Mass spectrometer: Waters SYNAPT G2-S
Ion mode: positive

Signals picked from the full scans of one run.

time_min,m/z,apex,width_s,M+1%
12.50,182.247,5.9e2,9,-
12.50,182.509,5.7e2,8,-
12.50,115.950,5.6e2,11,-
12.50,181.992,4.7e2,10,-
12.50,115.600,4.5e2,15,-
12.51,182.727,1.4e3,8,-
12.51,115.919,1.3e3,9,-
12.51,182.761,1.2e3,25,-
12.51,115.290,1.2e3,14,-
12.51,115.837,1.1e3,8,-
12.51,115.717,9.7e2,20,-
12.51,182.127,9.2e2,8,-
12.51,115.609,8.8e2,10,-
12.51,115.279,8.3e2,15,-
12.51,182.280,7.5e2,7,-
12.51,115.905,7.1e2,19,-
12.51,182.863,7.1e2,11,-
12.51,182.318,6.2e2,6,-
12.51,182.481,5.8e2,6,-
12.51,283.903,5.3e2,10,-
12.51,115.437,4.9e2,25,-
12.51,115.199,4.8e2,10,-
12.51,181.999,4.7e2,8,-
12.53,115.735,1.7e3,17,-
12.53,182.755,1.2e3,11,-
12.53,182.685,1.2e3,9,-
12.53,115.754,1.2e3,12,-
12.53,182.618,1.1e3,13,-
12.53,115.865,1.1e3,10,-
12.53,115.714,1.0e3,8,-
12.53,182.745,9.6e2,9,-
12.53,115.751,8.9e2,24,-
12.53,182.706,8.7e2,9,-
12.53,182.624,8.5e2,7,-
12.53,182.767,8.2e2,13,-
12.53,115.674,8.1e2,11,-
12.53,115.812,7.2e2,22,-
12.53,115.275,6.8e2,21,-
12.53,182.972,6.6e2,16,-
12.53,115.377,6.4e2,16,-
